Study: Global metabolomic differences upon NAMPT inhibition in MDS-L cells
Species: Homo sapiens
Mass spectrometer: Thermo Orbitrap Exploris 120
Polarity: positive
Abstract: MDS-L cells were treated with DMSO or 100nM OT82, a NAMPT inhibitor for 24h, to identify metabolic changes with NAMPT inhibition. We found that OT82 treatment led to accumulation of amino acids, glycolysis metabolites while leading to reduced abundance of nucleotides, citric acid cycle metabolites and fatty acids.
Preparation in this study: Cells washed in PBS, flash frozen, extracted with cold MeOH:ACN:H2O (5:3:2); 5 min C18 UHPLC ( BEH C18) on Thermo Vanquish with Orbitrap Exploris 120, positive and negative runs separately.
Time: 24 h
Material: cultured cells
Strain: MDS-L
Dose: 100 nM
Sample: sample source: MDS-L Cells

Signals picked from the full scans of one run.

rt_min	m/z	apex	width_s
1.97	437.029	8.1e4	2
1.97	349.162	7.8e4	7
1.97	195.016	7.8e4	2
1.97	369.225	7.8e4	8
1.97	353.194	7.4e4	6
1.97	369.189	6.9e4	6
1.97	238.041	6.5e4	1
1.97	411.199	4.9e4	1
1.98	480.309	2.5e5	3
1.98	295.151	2.4e5	3
1.98	222.146	2.3e5	2
1.98	298.016	1.1e5	1
1.98	812.673	8.1e4	9
1.98	141.091	7.8e4	8
1.98	415.233	7.2e4	1
1.98	161.096	6.6e4	2
1.98	455.225	5.9e4	2
1.98	318.191	4.8e4	3
1.98	346.222	4.8e4	3
1.98	239.164	4.7e4	7
1.98	394.242	4.4e4	3
1.98	283.263	4.2e4	6
1.98	137.987	4.1e4	5
1.98	132.531	4.4e5	11
1.98	362.217	2.7e5	2
1.98	200.165	1.5e5	2
1.98	385.183	1.3e5	3
1.98	389.251	1.3e5	2
1.98	313.089	1.1e5	1
1.98	323.146	1.1e5	9
1.98	207.124	9.2e4	2
1.98	273.097	8.2e4	11
1.98	253.144	8.0e4	5
1.98	441.189	6.3e4	16
1.98	330.228	5.5e4	8
1.98	215.128	5.2e4	5
1.98	318.228	4.9e4	3
1.98	405.285	2.1e5	2
1.98	502.293	1.9e5	11
1.98	209.013	1.7e5	12
1.98	391.284	1.4e5	9
1.98	87.081	1.3e5	3
1.98	494.324	9.7e4	4
1.98	221.115	8.0e4	4
1.98	707.542	7.1e4	12
1.98	143.107	7.0e4	9
1.98	133.033	6.1e4	7
1.98	239.128	5.4e4	3
1.98	328.212	4.8e4	2
1.98	300.181	4.8e4	2
1.98	773.589	4.5e4	12
1.98	377.157	4.1e4	4
1.99	171.149	3.3e5	14
1.99	387.274	2.6e5	2
1.99	327.180	1.6e5	2
1.99	390.249	1.4e5	3
1.99	135.081	1.2e5	2
1.99	383.147	1.1e5	2
1.99	734.567	9.7e4	4
1.99	422.311	8.7e4	2
1.99	363.178	8.1e4	5
1.99	305.136	8.1e4	5
1.99	297.167	8.0e4	4
1.99	133.530	7.9e4	11
1.99	443.241	7.3e4	1
1.99	224.988	6.4e4	14
1.99	354.932	5.4e4	10
1.99	261.110	4.8e4	2
1.99	421.183	3.8e4	2
1.99	254.248	3.7e4	2
1.99	400.764	2.4e5	11
1.99	400.266	1.7e5	10
1.99	113.071	1.2e5	3
1.99	200.237	1.1e5	2
1.99	706.596	9.7e4	10
1.99	155.994	9.5e4	18
1.99	379.173	8.0e4	5
1.99	690.544	6.3e4	12
1.99	181.122	5.8e4	8
1.99	255.159	5.7e4	7
1.99	397.184	5.6e4	6
1.99	197.116	4.5e4	4
2.00	304.285	8.5e4	2
2.00	256.264	5.7e4	1
2.00	319.152	5.5e4	4
2.00	393.330	4.7e4	2
2.00	689.560	4.7e4	11
2.00	237.148	4.3e4	5
2.00	131.022	4.0e4	1
2.00	113.528	3.8e4	2
2.00	138.995	3.6e4	3
2.00	128.071	3.4e4	3
2.00	244.263	2.9e5	3
2.00	90.009	2.3e5	9
2.00	716.560	1.2e5	12
2.00	413.266	1.1e5	9
2.00	315.178	1.1e5	2
2.00	351.178	9.5e4	9
2.00	241.144	5.1e4	7
2.00	316.212	5.1e4	3
2.00	405.188	4.3e4	5
2.00	267.159	4.1e4	5
2.00	341.262	3.9e4	4
2.01	199.130	1.9e5	3
2.01	437.178	7.6e4	3
2.01	814.689	6.2e4	12
2.01	353.801	5.4e4	10
2.01	545.343	4.4e4	2
2.01	120.526	4.4e4	3
2.01	420.259	3.4e4	4
2.01	717.592	3.2e4	2
2.01	344.289	1.4e5	12
2.01	309.167	8.4e4	8
2.01	453.189	7.3e4	2
2.01	379.209	4.6e4	7
2.01	194.118	4.4e4	9
2.01	344.243	4.3e4	6
2.01	375.178	3.6e4	2
2.02	746.571	2.4e5	11
2.02	257.057	1.6e5	1
2.02	274.084	1.1e5	1
2.02	720.591	9.6e4	12
2.02	321.167	7.3e4	7
2.02	320.066	7.0e4	1
2.02	286.201	6.9e4	4
2.02	231.134	6.8e4	1
2.02	306.895	6.6e4	14
2.02	191.104	6.4e4	3
2.02	272.295	6.3e4	1
2.02	437.215	4.6e4	5
2.02	730.539	4.5e4	12
2.02	421.220	4.1e4	9
2.02	110.009	4.1e4	5
2.02	130.522	2.3e5	14
2.02	762.594	1.8e5	13
2.02	214.253	1.3e5	4
2.02	213.110	1.3e5	2
2.02	302.115	1.3e5	1
2.02	351.214	1.1e5	11
2.02	277.141	9.2e4	5
2.02	401.761	8.6e4	9
2.02	227.201	6.3e4	5
2.02	720.555	4.6e4	3
2.02	341.196	4.5e4	4
2.02	344.207	3.0e4	2
2.02	381.188	3.0e5	3
2.02	151.112	2.1e5	4
2.02	169.122	1.5e5	4
2.02	811.669	1.0e5	11
2.02	133.101	8.1e4	2
2.02	376.233	7.5e4	3
2.02	752.559	7.1e4	11
2.02	184.073	6.7e4	13
2.02	183.988	6.0e4	2
2.02	741.527	5.8e4	10
2.02	404.264	5.6e4	3
2.02	407.346	5.5e4	11
2.02	467.168	4.4e4	2
2.02	407.204	4.4e4	11
2.02	197.154	4.3e4	2
2.02	237.148	4.1e4	1
2.02	360.238	3.9e4	2
2.02	415.194	3.6e4	2
2.02	419.204	3.6e4	3
2.03	99.081	4.8e5	2
2.03	399.764	4.0e5	13
2.03	759.573	2.6e5	12
2.03	438.298	2.1e5	2
2.03	365.193	1.1e5	11
2.03	474.270	1.0e5	3
2.03	258.170	1.0e5	4
2.03	421.265	7.2e4	6
2.03	794.606	7.1e4	13
2.03	370.295	6.0e4	2
2.03	447.293	5.7e4	1
2.03	243.159	5.2e4	2
2.03	442.338	4.9e4	1
2.03	721.594	4.9e4	10
2.03	119.029	4.5e4	3
2.03	153.127	3.5e4	2
2.03	451.194	3.7e5	3
2.03	236.162	3.0e5	2
2.03	186.131	2.9e5	9
2.03	227.164	2.7e5	2
2.03	214.180	2.3e5	2
2.03	446.239	1.7e5	2
2.03	209.154	1.6e5	2
2.03	258.206	1.4e5	2
2.03	768.590	1.4e5	11
2.03	397.325	7.5e4	10
2.03	418.748	6.6e4	13
2.03	393.189	5.9e4	7
2.03	469.205	5.7e4	2
2.03	335.183	5.5e4	10
2.03	449.294	5.5e4	10
2.03	377.193	5.0e4	6
2.03	240.196	4.5e4	1
2.03	423.199	4.5e4	8
2.03	411.235	3.9e4	7
2.03	399.199	3.4e4	3
2.04	731.607	9.4e4	11
2.04	339.178	7.0e4	3
2.04	718.576	6.9e4	12
2.04	125.096	6.4e4	3
2.04	719.542	4.5e4	11
2.04	388.270	4.1e4	3
2.04	346.259	3.9e4	4
2.04	183.102	3.8e4	3
2.04	263.125	3.5e5	3
2.04	258.279	3.4e5	2
2.04	706.539	1.6e5	11
2.04	235.130	1.3e5	2
2.04	277.128	9.9e4	1
2.04	318.300	9.4e4	2
2.04	195.138	8.5e4	4
2.04	357.301	6.5e4	10
2.04	234.114	6.4e4	1
2.04	744.591	5.5e4	10
2.04	745.558	5.2e4	8
2.04	277.216	4.3e4	1
2.04	407.848	4.1e4	4
2.04	253.180	3.3e4	3
2.05	313.237	2.9e5	2
2.05	705.583	2.1e5	11
2.05	322.186	1.5e5	2
2.05	734.569	1.4e5	8
2.05	213.600	1.4e5	2
2.05	785.589	1.1e5	12
2.05	375.212	1.1e5	2
2.05	349.199	6.7e4	10
2.05	439.231	6.5e4	4
2.05	316.285	5.8e4	1
2.05	214.601	4.9e4	1
2.05	355.211	4.3e4	4
2.05	149.988	3.3e4	1
2.05	311.183	3.0e4	1
2.05	810.602	2.1e5	12
2.05	113.071	2.0e5	1
2.05	327.141	1.7e5	2
2.05	405.285	1.5e5	1
2.05	747.574	1.1e5	11
2.05	747.609	8.4e4	11
2.05	350.217	7.7e4	2
2.05	347.219	7.2e4	3
2.05	763.604	6.7e4	13
2.05	480.345	4.9e4	3
2.05	74.060	3.6e4	2
2.05	123.081	3.2e4	5
2.06	395.204	4.1e5	2
2.06	228.269	2.3e5	3
2.06	718.539	1.0e5	11
2.06	406.748	7.7e4	12
2.06	742.574	6.5e4	11
2.06	418.280	5.2e4	2
2.06	363.214	4.5e4	3
2.06	314.233	3.6e4	2
2.06	477.246	3.1e4	2
2.06	352.291	3.0e5	11
2.06	300.290	1.6e5	2
2.06	293.172	1.1e5	5
2.06	199.169	6.2e4	3
2.06	805.556	5.6e4	9
2.06	283.263	3.6e4	6
2.06	119.029	3.3e4	6
2.07	211.133	1.5e5	2
2.07	766.539	1.4e5	12
2.07	341.157	7.5e4	4
2.07	834.602	7.4e4	11
2.07	398.341	7.3e4	11
2.07	149.023	7.1e4	2
2.07	335.219	6.5e4	14
2.07	247.178	6.4e4	2
2.07	257.172	5.9e4	2
2.07	181.159	4.7e4	2
2.07	225.196	4.5e4	1
2.07	233.115	3.9e4	1
2.07	269.175	3.5e4	3
2.07	813.685	1.2e5	12
2.07	385.183	1.2e5	2
2.07	811.605	1.2e5	10
2.07	807.573	6.0e4	8
2.07	347.183	4.0e4	4
2.07	282.279	3.5e4	1
2.07	406.338	3.1e4	5
2.07	205.159	3.1e4	2
2.07	374.327	2.1e5	2
2.07	465.210	9.3e4	3
2.07	136.022	8.9e4	3
2.07	725.532	8.6e4	16
2.07	269.211	7.2e4	3
2.07	265.177	7.0e4	3
2.07	239.128	3.7e4	2
2.08	316.321	2.8e5	2
2.08	372.311	2.0e5	1
2.08	746.606	1.5e5	12
2.08	69.070	1.1e5	2
2.08	702.544	7.2e4	12
2.08	312.290	5.6e4	2
2.08	321.204	5.4e4	8
2.08	309.204	4.9e4	7
2.08	500.380	4.3e4	1
2.08	249.146	4.3e4	6
2.08	163.075	4.2e4	2
2.08	400.748	4.2e4	4
2.08	740.558	4.2e4	6
2.08	357.803	3.8e4	3
2.08	696.497	3.5e4	2
2.08	272.222	1.0e5	2
2.08	223.169	9.5e4	3
2.08	505.335	4.3e4	1
2.08	404.264	3.5e4	3
2.08	179.064	3.2e4	2
2.09	273.254	2.7e5	2
2.09	352.793	1.7e5	6
2.09	266.152	1.6e5	2
2.09	272.295	1.5e5	3
2.09	393.740	1.3e5	11
2.09	265.141	1.2e5	2
2.09	193.159	1.2e5	2
2.09	420.764	1.0e5	11
2.09	242.284	1.0e5	3
2.09	740.523	9.7e4	11
2.09	175.148	9.1e4	1
2.09	263.162	8.5e4	2
2.09	536.166	7.1e4	7
2.09	332.316	5.9e4	1
2.09	355.278	5.7e4	4
2.09	464.314	5.4e4	2
2.09	164.930	5.2e4	10
2.09	389.727	5.2e4	7
2.09	728.521	5.2e4	8
2.09	337.199	5.1e4	9
2.09	116.107	4.4e4	3
2.09	717.592	3.2e4	2
2.09	130.533	3.3e5	24
2.09	91.054	3.2e5	2
2.09	191.164	2.0e5	1
2.09	724.528	2.0e5	11
2.09	409.220	1.9e5	3
2.09	139.112	1.9e5	2
2.09	755.540	1.5e5	10
2.09	211.169	1.5e5	2
2.09	91.055	1.4e5	2
2.09	744.555	1.2e5	11
2.09	212.237	1.2e5	1
2.09	337.235	6.9e4	11
2.09	767.578	6.5e4	11
2.09	793.544	6.1e4	8
2.09	794.569	5.6e4	2
2.09	284.910	5.5e4	8
2.09	157.122	5.3e4	4
2.09	831.571	5.3e4	7
2.09	173.154	5.2e4	1
2.09	769.556	5.2e4	9
2.09	115.112	4.9e4	1
2.09	770.569	4.9e4	7
2.09	727.566	4.8e4	10
2.09	753.562	4.7e4	6
2.09	790.575	4.7e4	5
2.09	139.963	4.4e4	10
2.09	268.188	4.4e4	1
2.09	497.236	4.3e4	2
2.09	391.209	4.2e4	4
2.09	432.764	3.9e4	8
2.09	114.091	3.8e4	5
2.09	398.842	3.7e4	2
2.09	229.180	3.7e4	2
2.09	449.251	3.6e4	2
2.09	393.225	3.1e4	2
2.09	311.221	3.1e4	3
2.10	258.279	2.7e5	2
2.10	255.159	2.4e5	1
2.10	784.586	2.0e5	12
2.10	407.756	2.0e5	13
2.10	804.552	1.2e5	8
2.10	218.920	1.2e5	7
2.10	788.610	9.4e4	11
2.10	352.898	8.8e4	8
2.10	420.885	8.5e4	7
2.10	850.555	8.2e4	6
2.10	748.528	8.1e4	9
2.10	262.178	5.7e4	2
2.10	430.841	5.5e4	6
2.10	431.756	5.3e4	10
2.10	238.907	5.1e4	10
2.10	123.055	4.5e4	3
2.10	133.101	4.5e4	2
2.10	835.605	4.4e4	7
2.10	435.235	3.9e4	5
2.10	281.247	3.9e4	7
2.10	361.199	3.6e4	3
2.10	344.316	4.1e5	2
2.10	113.071	2.9e5	2
2.10	772.586	8.1e4	11
2.10	145.985	6.2e4	11
2.10	795.573	5.2e4	3
2.10	488.873	4.8e4	6
2.10	717.563	4.7e4	11
2.10	495.199	4.7e4	2
2.10	166.097	4.5e4	4
